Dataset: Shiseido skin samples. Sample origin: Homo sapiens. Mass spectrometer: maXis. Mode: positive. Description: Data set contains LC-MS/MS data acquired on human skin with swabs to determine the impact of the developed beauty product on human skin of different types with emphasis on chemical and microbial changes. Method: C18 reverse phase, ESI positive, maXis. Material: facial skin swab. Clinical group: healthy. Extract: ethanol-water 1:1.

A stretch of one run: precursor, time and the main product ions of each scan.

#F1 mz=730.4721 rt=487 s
+ below 10%: m/z 728.4871, 298.1699, 707.3740, 604.5881, 143.9482, 341.3309, 311.8515, 726.5582, 89.0573, 161.1286, 727.0297, 354.8067, 530.3773, 538.3735, 355.0637, 559.3749, 327.1717, 549.0911, 422.3591, 427.3035, 660.4726, 655.4042, 719.9794, 348.0459, 377.2296, 133.0847
++ 10-30%: m/z 728.0038
++++ above 70% of base peak: m/z 730.4762

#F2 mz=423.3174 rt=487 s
+ below 10%: m/z 380.8223, 322.3206, 421.2998, 351.8132, 240.9288, 284.8041, 409.1646, 311.2892
++ 10-30%: m/z 382.9391, 175.9980, 395.2360, 109.1019, 338.8797
++++ above 70% of base peak: m/z 423.3187

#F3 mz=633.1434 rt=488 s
+ below 10%: m/z 371.1110, 153.0368, 224.0852, 455.0852, 223.0678, 284.8228, 631.5113, 431.9354, 211.2019, 241.2550, 363.0577, 249.0274, 199.0399, 212.0137, 537.6627, 184.8875, 362.2156, 302.8575, 449.1058, 447.1231, 356.1492, 589.2437, 619.5251, 597.1690, 595.1730, 629.5474, 266.0218
++++ above 70% of base peak: m/z 633.1523

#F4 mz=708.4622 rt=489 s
+ below 10%: m/z 475.2244, 693.3861, 289.2454, 441.3087, 610.2040, 269.8183, 277.1740, 311.2752, 369.3402, 688.8538
++ 10-30%: m/z 705.9825, 706.4958, 402.2901, 373.9084, 221.1389, 377.0739, 705.5993, 423.3272, 465.2564, 705.4998, 463.2586, 486.3483, 651.3959, 157.0994, 284.8097, 281.2476, 265.8561
++++ above 70% of base peak: m/z 708.4659

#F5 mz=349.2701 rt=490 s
+ below 10%: m/z 331.3191, 208.0582, 332.3102, 249.0370
++ 10-30%: m/z 327.1701, 347.2992, 266.1031, 331.8872, 95.0801, 347.1739, 153.0913, 331.2431, 331.2960
++++ above 70% of base peak: m/z 349.2685

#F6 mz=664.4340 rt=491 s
+ below 10%: m/z 529.8074, 310.7893, 302.8461, 331.3042, 184.8900, 142.0843, 495.2478, 449.3552, 385.3709, 603.4943, 284.8124, 179.2051, 274.1066, 337.3128, 590.3948, 384.7486, 558.4324, 552.6273, 526.4230, 601.4593
++ 10-30%: m/z 662.4660, 227.2066, 646.5243, 242.2400, 252.0614, 543.4548
+++ 30-70%: m/z 661.9585
++++ above 70% of base peak: m/z 664.4335

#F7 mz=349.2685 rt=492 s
+++ 30-70%: m/z 162.9053, 286.9839, 322.3109, 155.1093
++++ above 70% of base peak: m/z 331.3008, 284.8705

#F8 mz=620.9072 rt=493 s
+ below 10%: m/z 305.1559, 537.6502, 618.9481, 346.8007, 609.9274, 609.4321, 274.8226, 397.3343, 269.1031, 156.1854, 208.9083, 440.2573, 212.9107, 558.6979, 134.0874, 329.9565, 485.3777, 457.9086, 482.8893, 513.4084, 297.3187, 614.3672, 297.9793, 303.8133, 604.6700
++ 10-30%: m/z 618.4380, 133.0883
++++ above 70% of base peak: m/z 620.9135

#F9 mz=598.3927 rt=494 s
+ below 10%: m/z 133.0875, 134.0858, 243.1490, 197.0861, 85.1038, 358.7700, 565.3961, 595.9293, 342.1841, 113.0567, 595.9607, 254.3068, 332.1760, 461.2655, 151.9910, 499.3645, 596.4156, 587.9056, 577.4483, 400.8088, 177.1129, 185.1292, 551.3007, 378.2133, 587.3824, 182.8839, 377.2126
++++ above 70% of base peak: m/z 598.3956

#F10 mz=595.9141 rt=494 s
+++ 30-70%: m/z 310.3029, 358.7713, 547.0103, 333.1941, 343.7132, 114.1373, 341.3399, 221.1376, 459.8427, 334.1845, 213.1561, 285.2455, 103.0726, 471.3243, 556.6422, 593.5925, 292.0347, 507.7362, 133.0859, 559.2004, 353.2175, 593.9763
++++ above 70% of base peak: m/z 587.3884, 476.3223, 349.1809, 89.0581, 377.2744, 458.7882

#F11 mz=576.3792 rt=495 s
+ below 10%: m/z 89.0649, 175.0912, 342.3484, 537.6563, 157.0836, 162.9046, 177.1197, 133.0836, 397.3845, 327.7838, 322.8428, 565.3756, 567.4102, 284.1507, 80.9530, 573.8829, 421.2356, 448.7621, 554.3448, 513.4154, 306.8976, 573.4011, 449.7814, 574.4068, 331.1695, 399.0591, 341.0138
++++ above 70% of base peak: m/z 576.3823

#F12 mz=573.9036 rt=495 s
+++ 30-70%: m/z 221.1417, 421.2271, 481.2596, 571.4313, 482.7702, 467.2731, 514.3947, 562.9097, 487.6649, 300.2849, 435.2170, 551.0526, 557.4201, 343.2096, 422.2599, 427.2857, 177.1127, 106.0381, 508.7730, 413.8662, 571.3057, 432.7432
++++ above 70% of base peak: m/z 565.4156, 463.2712, 543.4038, 243.1162, 507.8779, 354.2461

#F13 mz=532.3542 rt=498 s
+ below 10%: m/z 400.7719, 498.5040, 175.1419, 191.8979, 216.9189, 225.0325, 385.3685, 301.2143, 420.2137, 133.0846, 395.7405, 177.1094, 217.0956, 395.2291, 525.2758, 525.3090, 254.9873, 479.2402, 366.0120, 393.3091, 427.3434, 491.0449
++++ above 70% of base peak: m/z 532.3536

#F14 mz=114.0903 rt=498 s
++ 10-30%: m/z 111.5146
++++ above 70% of base peak: m/z 114.0903

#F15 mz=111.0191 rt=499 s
++ 10-30%: m/z 98.9694
+++ 30-70%: m/z 109.0160
++++ above 70% of base peak: m/z 97.0102

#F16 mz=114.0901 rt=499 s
++ 10-30%: m/z 95.9570
++++ above 70% of base peak: m/z 114.0917

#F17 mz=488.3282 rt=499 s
+ below 10%: m/z 417.7567, 454.6944, 286.7572, 183.2100, 216.9231, 367.8110, 463.7716
++ 10-30%: m/z 171.0578, 236.8747, 82.9557, 177.1058, 486.3617, 284.8245
++++ above 70% of base peak: m/z 488.3329

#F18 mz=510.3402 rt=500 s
++ 10-30%: m/z 488.6616, 352.8114, 252.2734, 284.2485, 133.0828, 277.1790, 311.2059, 445.1044, 465.7997, 485.9893, 342.7777
+++ 30-70%: m/z 89.0607, 302.8596, 183.0695
++++ above 70% of base peak: m/z 510.3421

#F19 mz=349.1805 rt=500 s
+ below 10%: m/z 237.0893, 203.8701, 297.9491
++ 10-30%: m/z 158.9658, 237.1752
++++ above 70% of base peak: m/z 349.1807

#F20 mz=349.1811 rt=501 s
+ below 10%: m/z 305.9503
++ 10-30%: m/z 109.0997, 90.9804, 303.8297, 299.0529, 331.2968, 198.1807
++++ above 70% of base peak: m/z 349.1824

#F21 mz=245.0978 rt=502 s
++ 10-30%: m/z 184.8829, 122.0942, 176.0690
++++ above 70% of base peak: m/z 245.0957

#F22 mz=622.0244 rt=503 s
+ below 10%: m/z 620.4072
++ 10-30%: m/z 284.8106, 409.2897, 452.7113, 538.0347, 147.1051, 558.7034, 282.2956, 577.9971, 458.7519, 312.9245, 283.0074, 413.9626, 504.8427, 541.0031, 425.7800
+++ 30-70%: m/z 539.9971, 619.9445
++++ above 70% of base peak: m/z 622.0289

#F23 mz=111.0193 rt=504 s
++ 10-30%: m/z 111.1428
+++ 30-70%: m/z 111.0935, 111.0607
++++ above 70% of base peak: m/z 110.0696

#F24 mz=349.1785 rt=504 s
++++ above 70% of base peak: m/z 288.0559, 302.8266, 195.1354, 109.0329, 281.0517

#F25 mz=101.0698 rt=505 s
++++ above 70% of base peak: m/z 101.0709

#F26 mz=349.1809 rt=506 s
++ 10-30%: m/z 306.9182, 207.8768
++++ above 70% of base peak: m/z 349.1786

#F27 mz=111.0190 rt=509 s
++++ above 70% of base peak: m/z 88.0010, 100.0108

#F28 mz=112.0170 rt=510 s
+ below 10%: m/z 98.9595, 88.8844
++ 10-30%: m/z 107.0134, 105.9942, 110.0108, 108.0110
+++ 30-70%: m/z 106.0148, 97.0102, 100.0113, 88.0048, 91.0090
++++ above 70% of base peak: m/z 109.0187

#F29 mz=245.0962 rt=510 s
+++ 30-70%: m/z 238.9123
++++ above 70% of base peak: m/z 158.0733, 203.0909, 243.1914

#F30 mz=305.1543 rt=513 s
+ below 10%: m/z 217.8865, 216.8991, 245.8776, 162.9040, 280.9048, 286.9652, 166.8710, 303.1397, 281.8836, 164.9014
++++ above 70% of base peak: m/z 305.1583

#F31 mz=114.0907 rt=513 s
++ 10-30%: m/z 114.0625
++++ above 70% of base peak: m/z 114.0942

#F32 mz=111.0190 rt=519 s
++ 10-30%: m/z 108.5139, 109.5107, 109.0228
+++ 30-70%: m/z 100.5128
++++ above 70% of base peak: m/z 99.5119

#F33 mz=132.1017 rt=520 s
+ below 10%: m/z 120.8332
++ 10-30%: m/z 119.9554
+++ 30-70%: m/z 111.0204, 86.0948, 98.9623
++++ above 70% of base peak: m/z 132.1003

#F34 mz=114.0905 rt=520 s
++ 10-30%: m/z 86.0768
++++ above 70% of base peak: m/z 114.0915

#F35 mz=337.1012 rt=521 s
+ below 10%: m/z 321.2997, 109.1009
++ 10-30%: m/z 152.1001
++++ above 70% of base peak: m/z 337.1014

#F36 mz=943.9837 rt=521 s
+ below 10%: m/z 433.2499, 767.7926, 785.4828, 573.3273, 444.8348, 883.5862, 377.1143, 536.9604, 639.4688, 346.2285, 732.8688, 422.7084
++ 10-30%: m/z 734.7248, 132.1175, 179.1258, 669.4394, 310.2831, 549.4548, 319.1167, 249.0269, 793.5242, 806.7509, 778.4872, 803.1598, 726.0599, 795.5244, 522.6866
++++ above 70% of base peak: m/z 943.9958

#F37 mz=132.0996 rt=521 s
+++ 30-70%: m/z 108.5176, 86.0933
++++ above 70% of base peak: m/z 132.0999

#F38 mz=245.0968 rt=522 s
+ below 10%: m/z 211.9238, 124.0854, 206.1361
++ 10-30%: m/z 163.0873
++++ above 70% of base peak: m/z 245.0986

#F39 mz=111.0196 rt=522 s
+++ 30-70%: m/z 109.0215
++++ above 70% of base peak: m/z 100.0101

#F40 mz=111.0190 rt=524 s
+++ 30-70%: m/z 98.0061, 74.9395
++++ above 70% of base peak: m/z 106.0160

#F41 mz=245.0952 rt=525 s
++ 10-30%: m/z 204.9955, 220.9896, 228.0555
+++ 30-70%: m/z 172.9863, 191.9647
++++ above 70% of base peak: m/z 157.0882, 162.0999, 178.1426, 203.9691

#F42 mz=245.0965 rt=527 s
++ 10-30%: m/z 188.0762
+++ 30-70%: m/z 124.0896
++++ above 70% of base peak: m/z 245.0945

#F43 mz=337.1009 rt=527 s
++ 10-30%: m/z 157.1014, 335.1873, 335.1592, 216.0351, 218.0931
+++ 30-70%: m/z 124.0388, 190.8981, 184.8890
++++ above 70% of base peak: m/z 337.1038

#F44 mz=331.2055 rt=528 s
++ 10-30%: m/z 315.1862
+++ 30-70%: m/z 271.2050, 288.8553, 329.1830, 331.2015, 149.0631, 284.8080
++++ above 70% of base peak: m/z 162.9084, 177.8540, 273.8520

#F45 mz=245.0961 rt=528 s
+ below 10%: m/z 182.1181
++ 10-30%: m/z 201.1379, 205.1347
+++ 30-70%: m/z 163.1187
++++ above 70% of base peak: m/z 245.0995

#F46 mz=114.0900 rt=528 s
++ 10-30%: m/z 98.0647
++++ above 70% of base peak: m/z 114.0908

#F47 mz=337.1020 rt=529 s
++ 10-30%: m/z 322.2894
+++ 30-70%: m/z 335.1672, 171.9717, 319.8971
++++ above 70% of base peak: m/z 111.0807

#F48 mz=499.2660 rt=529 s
+ below 10%: m/z 451.1983
++ 10-30%: m/z 343.8784, 453.8015, 402.7946, 475.4019, 162.9075, 346.7811, 460.0309, 491.7809
+++ 30-70%: m/z 294.2132, 245.0648, 232.1247, 248.9786, 469.8801, 123.0755, 363.9514, 497.3873, 231.1345, 175.0315, 286.8175, 163.9099, 240.8888
++++ above 70% of base peak: m/z 284.8108

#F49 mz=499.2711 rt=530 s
+ below 10%: m/z 451.8172, 462.7981, 353.1159, 311.1133, 282.8304, 497.4011, 231.1067, 284.8168, 480.0432, 497.2769, 497.4905, 468.8454, 398.4809, 484.4244, 384.8851
++ 10-30%: m/z 384.7611, 162.9955
++++ above 70% of base peak: m/z 499.2715

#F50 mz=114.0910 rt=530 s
+ below 10%: m/z 114.0298, 113.0732
++ 10-30%: m/z 114.0639
++++ above 70% of base peak: m/z 114.0915

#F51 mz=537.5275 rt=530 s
+ below 10%: m/z 300.3086, 268.0763, 302.9925, 203.0613, 494.7224, 190.8958, 368.9523, 192.0021, 447.7445, 162.9026, 370.2759, 250.2476, 499.2683, 254.2455, 344.8172
++ 10-30%: m/z 299.3091, 283.2783
+++ 30-70%: m/z 281.2963
++++ above 70% of base peak: m/z 282.2788, 537.5311
